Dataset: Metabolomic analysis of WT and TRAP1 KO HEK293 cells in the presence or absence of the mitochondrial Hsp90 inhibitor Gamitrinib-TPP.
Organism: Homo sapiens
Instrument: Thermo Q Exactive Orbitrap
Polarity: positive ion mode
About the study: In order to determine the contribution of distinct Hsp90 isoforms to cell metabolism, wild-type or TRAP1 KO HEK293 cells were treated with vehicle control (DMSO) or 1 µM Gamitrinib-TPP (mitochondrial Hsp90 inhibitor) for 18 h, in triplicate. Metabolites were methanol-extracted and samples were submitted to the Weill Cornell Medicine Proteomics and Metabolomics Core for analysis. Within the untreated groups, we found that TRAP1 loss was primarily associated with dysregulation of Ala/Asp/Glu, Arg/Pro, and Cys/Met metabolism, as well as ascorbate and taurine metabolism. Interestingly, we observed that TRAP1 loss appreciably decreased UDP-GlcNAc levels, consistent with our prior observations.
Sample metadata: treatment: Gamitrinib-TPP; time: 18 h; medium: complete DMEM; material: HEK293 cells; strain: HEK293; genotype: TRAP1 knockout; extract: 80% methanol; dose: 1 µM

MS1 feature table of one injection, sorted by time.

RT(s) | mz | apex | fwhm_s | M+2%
990 | 147.121 | 2.6e4 | 29 | -
990 | 363.046 | 2.5e4 | 30 | -
990 | 431.012 | 2.4e4 | 28 | -
990 | 130.082 | 1.6e4 | 18 | -
991 | 147.119 | 6.3e4 | 29 | -
991 | 149.120 | 2.1e4 | 24 | -
991 | 483.005 | 1.9e4 | 30 | -
991 | 130.091 | 1.8e4 | 29 | -
991 | 174.128 | 1.4e4 | 49 | -
993 | 273.080 | 3.0e4 | 30 | -
994 | 327.008 | 4.0e4 | 387 | -
994 | 114.095 | 1.4e4 | 12 | -
1001 | 484.832 | 1.3e4 | 56 | -
1002 | 150.113 | 2.4e4 | 430 | -
1003 | 89.107 | 1.3e4 | 58 | -
1010 | 188.128 | 2.8e4 | 431 | -
1010 | 115.050 | 1.3e4 | 150 | -
1011 | 155.082 | 2.3e4 | 227 | -
1011 | 149.023 | 1.7e4 | 313 | -
1011 | 75.100 | 1.3e4 | 186 | -
1012 | 114.055 | 3.0e4 | 434 | -
1012 | 122.060 | 1.3e4 | 49 | -
1012 | 98.071 | 1.3e4 | 80 | -
1014 | 188.092 | 1.3e4 | 67 | -
1015 | 175.106 | 2.7e4 | 17 | -
1016 | 177.126 | 2.2e4 | 34 | -
1016 | 140.082 | 2.0e4 | 423 | -
1016 | 187.180 | 1.8e4 | 425 | -
1016 | 395.037 | 1.5e4 | 21 | -
1016 | 129.127 | 1.3e4 | 172 | -
1016 | 216.123 | 1.3e4 | 20 | -
1018 | 175.111 | 1.7e5 | 20 | -
1018 | 175.108 | 6.9e4 | 24 | -
1018 | 168.123 | 2.9e4 | 390 | -
1018 | 184.920 | 1.4e4 | 45 | -
1019 | 175.105 | 3.0e4 | 28 | -
1019 | 177.119 | 2.4e4 | 33 | -
1019 | 175.136 | 2.2e4 | 21 | -
1019 | 339.042 | 1.8e4 | 25 | -
1019 | 168.102 | 1.4e4 | 273 | -
1019 | 165.102 | 1.3e4 | 93 | -
1020 | 295.078 | 6.7e4 | 26 | -
1020 | 355.086 | 1.8e4 | 27 | -
1020 | 129.054 | 1.7e4 | 385 | -
1020 | 373.055 | 1.5e4 | 18 | -
1020 | 275.258 | 1.5e4 | 310 | -
1020 | 153.066 | 1.4e4 | 6 | -
1022 | 219.083 | 1.2e5 | 24 | -
1022 | 127.098 | 8.2e4 | 29 | -
1022 | 70.065 | 4.5e4 | 37 | -
1022 | 112.087 | 4.3e4 | 41 | -
1022 | 173.104 | 2.5e4 | 25 | -
1022 | 157.109 | 2.4e4 | 26 | -
1022 | 179.090 | 2.2e4 | 24 | -
1022 | 174.088 | 2.0e4 | 59 | -
1022 | 129.113 | 2.0e4 | 25 | -
1022 | 259.075 | 1.7e4 | 22 | -
1022 | 146.092 | 1.6e4 | 170 | -
1023 | 317.060 | 5.7e4 | 22 | -
1023 | 213.075 | 2.5e4 | 21 | -
1023 | 186.912 | 2.1e4 | 96 | -
1023 | 164.107 | 2.0e4 | 198 | -
1023 | 235.057 | 1.6e4 | 18 | -
1023 | 426.847 | 1.4e4 | 33 | -
1023 | 114.095 | 1.3e4 | 13 | -
1023 | 506.814 | 1.3e4 | 62 | -
1024 | 158.093 | 1.9e5 | 30 | -
1024 | 158.165 | 1.0e5 | 225 | -
1024 | 253.096 | 1.8e4 | 27 | -
1024 | 131.101 | 1.7e4 | 27 | -
1024 | 98.071 | 1.5e4 | 91 | -
1025 | 110.060 | 3.3e4 | 392 | -
1025 | 128.082 | 2.1e4 | 92 | -
1025 | 79.990 | 1.3e4 | 12 | -
1027 | 139.075 | 1.9e4 | 423 | -
1027 | 202.123 | 1.9e4 | 430 | -
1027 | 214.984 | 1.4e4 | 130 | -
1028 | 88.112 | 1.7e5 | 445 | -
1028 | 90.091 | 7.1e4 | 436 | -
1028 | 109.076 | 2.2e4 | 320 | -
1028 | 164.143 | 2.0e4 | 384 | -
1028 | 143.118 | 1.4e4 | 379 | -
1028 | 167.107 | 1.4e4 | 191 | -
1031 | 136.089 | 2.9e4 | 440 | -
1031 | 75.063 | 1.3e4 | 262 | -
1032 | 185.092 | 1.6e4 | 365 | -
1032 | 162.112 | 1.3e4 | 25 | -
1033 | 152.082 | 2.4e4 | 433 | -
1033 | 116.143 | 1.6e4 | 278 | -
1035 | 259.961 | 1.9e4 | 146 | -
1035 | 124.938 | 1.9e4 | 240 | -
1036 | 154.086 | 2.3e4 | 392 | -
1037 | 140.107 | 4.5e4 | 430 | -
1037 | 153.066 | 1.8e4 | 21 | -
1037 | 104.107 | 1.5e4 | 177 | -
1037 | 199.169 | 1.4e4 | 184 | -
1039 | 96.056 | 2.9e4 | 444 | -
1039 | 172.097 | 2.6e4 | 225 | -
1039 | 212.043 | 2.1e4 | 9 | -
1039 | 131.118 | 1.8e4 | 167 | -
1039 | 122.060 | 1.3e4 | 115 | -
1040 | 158.118 | 2.6e4 | 432 | -
1040 | 171.101 | 1.8e4 | 209 | -
1040 | 148.080 | 1.5e4 | 24 | -
1040 | 108.057 | 1.5e4 | 192 | -
1045 | 403.996 | 1.3e4 | 13 | -
1046 | 189.135 | 1.8e5 | 25 | -
1046 | 360.033 | 1.4e5 | 16 | -
1046 | 382.015 | 3.3e4 | 14 | -
1046 | 422.036 | 1.3e4 | 8 | -
1046 | 139.112 | 1.3e4 | 162 | -
1048 | 464.018 | 8.9e4 | 16 | -
1048 | 304.066 | 7.9e4 | 14 | -
1048 | 665.129 | 3.4e4 | 10 | -
1048 | 486.001 | 3.3e4 | 17 | -
1048 | 276.071 | 3.0e4 | 13 | -
1048 | 339.103 | 2.8e4 | 14 | -
1048 | 194.045 | 2.5e4 | 13 | -
1048 | 151.087 | 2.4e4 | 430 | -
1048 | 549.981 | 2.3e4 | 14 | -
1048 | 687.110 | 1.9e4 | 10 | -
1048 | 541.996 | 1.9e4 | 16 | -
1048 | 154.123 | 1.9e4 | 382 | -
1048 | 212.055 | 1.8e4 | 13 | -
1048 | 258.061 | 1.7e4 | 10 | -
1048 | 286.056 | 1.7e4 | 14 | -
1048 | 581.975 | 1.6e4 | 16 | -
1048 | 125.096 | 1.4e4 | 242 | -
1048 | 507.982 | 1.3e4 | 8 | -
1049 | 388.023 | 8.1e4 | 16 | -
1049 | 98.060 | 5.0e4 | 450 | -
1049 | 410.005 | 2.4e4 | 16 | -
1049 | 464.004 | 1.9e4 | 13 | -
1049 | 563.976 | 1.4e4 | 9 | -
1050 | 139.087 | 3.4e4 | 434 | -
1050 | 114.096 | 1.4e4 | 18 | -
1052 | 103.131 | 2.1e4 | 263 | -
1053 | 127.112 | 1.7e4 | 382 | -
1054 | 147.055 | 1.4e4 | 147 | -
1060 | 204.923 | 2.2e4 | 57 | -
1060 | 409.921 | 1.2e4 | 29 | -
1061 | 224.951 | 1.7e4 | 222 | -
1061 | 426.847 | 1.4e4 | 66 | -
1062 | 180.904 | 5.9e4 | 244 | -
1062 | 246.922 | 5.1e4 | 224 | -
1062 | 456.858 | 3.0e4 | 94 | -
1062 | 610.184 | 1.5e4 | 121 | -
1064 | 242.907 | 4.8e4 | 237 | -
1064 | 324.899 | 2.3e4 | 153 | -
1064 | 320.885 | 2.1e4 | 95 | -
1064 | 153.066 | 1.6e4 | 40 | -
1064 | 360.858 | 1.6e4 | 45 | -
1065 | 220.925 | 1.9e5 | 245 | -
1065 | 222.005 | 2.9e4 | 133 | -
1072 | 480.853 | 1.3e4 | 84 | -
1073 | 236.899 | 3.2e4 | 241 | -
1074 | 331.944 | 3.0e4 | 138 | -
1074 | 427.932 | 2.7e4 | 144 | -
1074 | 245.926 | 1.7e4 | 182 | -
1074 | 341.918 | 1.6e4 | 149 | -
1074 | 155.107 | 1.4e4 | 212 | -
1075 | 320.218 | 3.4e4 | 55 | -
1075 | 506.814 | 1.4e4 | 49 | -
1075 | 185.128 | 1.3e4 | 153 | -
1077 | 337.934 | 1.9e4 | 163 | -
1079 | 274.201 | 1.5e4 | 109 | -
1079 | 290.269 | 1.3e4 | 44 | -
1079 | 241.155 | 1.3e4 | 103 | -
1079 | 394.301 | 1.3e4 | 108 | -
1079 | 114.095 | 1.3e4 | 57 | -
1079 | 438.849 | 1.3e4 | 32 | -
1081 | 136.112 | 4.6e4 | 447 | -
1081 | 331.002 | 1.3e4 | 88 | -
1085 | 309.095 | 1.9e4 | 82 | -
1085 | 118.123 | 1.7e4 | 379 | -
1086 | 103.087 | 1.6e5 | 354 | -
1086 | 135.102 | 4.3e4 | 432 | -
1087 | 376.938 | 1.3e4 | 29 | -
1090 | 203.934 | 1.4e4 | 21 | -
1091 | 153.091 | 1.5e4 | 248 | -
1094 | 157.086 | 1.6e4 | 379 | -
1094 | 425.943 | 1.4e4 | 67 | -
1094 | 193.095 | 1.3e4 | 28 | -
1095 | 393.298 | 4.8e4 | 248 | -
1095 | 129.127 | 1.4e4 | 94 | -
1095 | 194.997 | 1.3e4 | 66 | -
1097 | 390.348 | 2.0e4 | 398 | -
1097 | 222.113 | 1.4e4 | 70 | -
1097 | 114.095 | 1.4e4 | 40 | -
1097 | 184.133 | 1.3e4 | 247 | -
1097 | 191.164 | 1.3e4 | 74 | -
1098 | 261.121 | 3.5e4 | 98 | -
1098 | 313.934 | 1.9e4 | 151 | -
1098 | 266.173 | 1.3e4 | 51 | -
1099 | 355.944 | 2.2e4 | 149 | -
1102 | 317.005 | 1.4e4 | 69 | -
1103 | 405.200 | 1.4e4 | 104 | -
1103 | 311.999 | 1.3e4 | 57 | -
1104 | 234.077 | 8.6e4 | 250 | -
1104 | 352.971 | 3.5e4 | 86 | -
